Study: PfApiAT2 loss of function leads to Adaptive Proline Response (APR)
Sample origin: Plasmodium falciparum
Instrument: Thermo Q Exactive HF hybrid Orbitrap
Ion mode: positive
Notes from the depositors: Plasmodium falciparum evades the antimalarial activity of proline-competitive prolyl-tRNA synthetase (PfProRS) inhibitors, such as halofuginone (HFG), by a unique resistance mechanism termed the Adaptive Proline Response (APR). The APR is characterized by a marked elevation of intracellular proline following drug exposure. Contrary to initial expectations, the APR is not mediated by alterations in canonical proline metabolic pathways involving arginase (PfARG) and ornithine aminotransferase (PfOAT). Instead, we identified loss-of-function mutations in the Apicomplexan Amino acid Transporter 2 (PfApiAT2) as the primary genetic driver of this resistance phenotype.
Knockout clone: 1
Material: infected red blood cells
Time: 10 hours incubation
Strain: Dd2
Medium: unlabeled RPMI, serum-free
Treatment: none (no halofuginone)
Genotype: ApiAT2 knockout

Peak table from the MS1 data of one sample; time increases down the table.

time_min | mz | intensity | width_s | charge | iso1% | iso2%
10.57 | 384.771 | 7.2e5 | 4 | 2 | 49 | -
10.57 | 112.112 | 5.6e5 | 1 | - | - | -
10.59 | 112.112 | 9.2e5 | 1 | - | - | -
10.59 | 186.213 | 5.4e5 | 16 | - | - | -
10.60 | 247.212 | 1.2e6 | 6 | - | - | -
10.60 | 284.171 | 6.6e5 | 5 | 1 | 16 | -
10.60 | 142.589 | 3.0e5 | 3 | - | - | -
10.61 | 186.214 | 4.3e5 | 8 | - | - | -
10.62 | 112.112 | 2.4e6 | 2 | - | - | -
10.62 | 280.091 | 1.6e6 | 5 | 1 | 8 | -
10.62 | 104.107 | 1.5e6 | 5 | 1 | 8 | -
10.62 | 159.030 | 5.9e5 | 449 | - | - | -
10.65 | 216.096 | 3.0e5 | 7 | - | - | -
10.65 | 233.197 | 3.9e5 | 4 | - | - | -
10.66 | 84.081 | 5.1e5 | 3 | - | - | -
10.67 | 168.147 | 2.5e6 | 8 | - | - | -
10.67 | 203.223 | 2.2e6 | 6 | 1 | 12 | -
10.67 | 146.170 | 1.8e6 | 6 | - | - | -
10.67 | 146.144 | 4.1e5 | 2 | - | - | -
10.67 | 146.367 | 3.8e5 | 10 | - | - | -
10.67 | 248.090 | 2.7e5 | 5 | - | - | -
10.67 | 284.675 | 2.5e5 | 6 | - | - | -
10.68 | 146.160 | 2.7e6 | 2 | - | - | -
10.68 | 146.153 | 4.2e5 | 3 | - | - | -
10.69 | 146.173 | 1.2e6 | 8 | - | - | -
10.69 | 84.081 | 6.4e5 | 5 | - | - | -
10.70 | 129.134 | 2.9e5 | 4 | - | - | -
10.70 | 70.065 | 2.7e5 | 2 | - | - | -
10.71 | 415.241 | 3.3e5 | 3 | 2 | 50 | -
10.71 | 75.092 | 2.1e6 | 1 | - | - | -
10.71 | 116.071 | 1.3e6 | 4 | - | - | -
10.71 | 230.117 | 6.1e5 | 6 | - | - | -
10.71 | 70.065 | 4.2e5 | 2 | - | - | -
10.71 | 89.060 | 2.6e5 | 30 | - | - | -
10.73 | 102.128 | 2.2e6 | 3 | - | - | -
10.73 | 185.116 | 5.0e5 | 4 | - | - | -
10.73 | 107.070 | 4.4e5 | 99 | - | - | -
10.73 | 114.092 | 3.9e5 | 24 | - | - | -
10.73 | 123.081 | 2.7e5 | 55 | - | - | -
10.73 | 186.214 | 4.5e5 | 3 | - | - | -
